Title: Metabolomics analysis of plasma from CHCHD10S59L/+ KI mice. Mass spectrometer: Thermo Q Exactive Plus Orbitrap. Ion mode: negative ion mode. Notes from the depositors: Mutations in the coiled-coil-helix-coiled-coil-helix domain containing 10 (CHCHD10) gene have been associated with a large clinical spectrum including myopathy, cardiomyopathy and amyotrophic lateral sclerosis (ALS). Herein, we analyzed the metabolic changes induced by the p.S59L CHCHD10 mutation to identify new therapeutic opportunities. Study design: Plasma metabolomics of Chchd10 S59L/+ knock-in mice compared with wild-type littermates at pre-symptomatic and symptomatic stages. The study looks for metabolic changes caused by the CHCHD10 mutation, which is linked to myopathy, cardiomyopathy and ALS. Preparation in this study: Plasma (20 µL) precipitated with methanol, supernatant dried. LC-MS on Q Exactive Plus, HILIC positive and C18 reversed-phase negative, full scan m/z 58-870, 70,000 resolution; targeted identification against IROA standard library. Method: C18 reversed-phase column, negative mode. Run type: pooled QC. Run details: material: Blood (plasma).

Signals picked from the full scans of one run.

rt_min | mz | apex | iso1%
1.11 | 131.045 | 2.4e5 | -
1.11 | 138.895 | 1.8e5 | -
1.12 | 622.133 | 5.0e5 | -
1.12 | 143.034 | 2.1e5 | -
1.12 | 67.274 | 1.8e5 | -
1.12 | 138.889 | 6.3e5 | -
1.12 | 178.843 | 2.7e5 | -
1.12 | 786.975 | 2.6e5 | -
1.12 | 151.873 | 2.1e5 | -
1.13 | 393.012 | 8.0e5 | -
1.13 | 687.002 | 6.0e5 | -
1.13 | 122.975 | 6.0e5 | -
1.13 | 231.045 | 5.8e5 | -
1.13 | 88.039 | 5.6e5 | -
1.13 | 426.986 | 4.3e5 | -
1.13 | 521.103 | 4.0e5 | -
1.13 | 118.997 | 3.5e5 | -
1.13 | 607.133 | 3.3e5 | -
1.13 | 140.985 | 2.8e5 | -
1.13 | 196.894 | 2.5e5 | -
1.13 | 247.058 | 1.8e5 | -
1.13 | 113.925 | 7.9e5 | -
1.13 | 285.989 | 7.4e5 | -
1.13 | 175.072 | 4.0e5 | -
1.13 | 173.008 | 3.6e5 | -
1.13 | 692.005 | 3.5e5 | -
1.13 | 145.923 | 3.0e5 | -
1.13 | 289.069 | 2.6e5 | -
1.13 | 180.841 | 2.3e5 | -
1.13 | 628.093 | 2.1e5 | -
1.13 | 186.113 | 1.9e5 | -
1.14 | 184.985 | 1.1e6 | -
1.14 | 415.067 | 8.7e5 | -
1.14 | 641.090 | 9.5e5 | 30
1.14 | 291.218 | 8.4e5 | -
1.14 | 226.976 | 3.7e5 | -
1.14 | 623.133 | 3.3e5 | -
1.14 | 630.993 | 2.7e5 | -
1.14 | 177.040 | 2.1e5 | -
1.14 | 252.019 | 2.0e5 | -
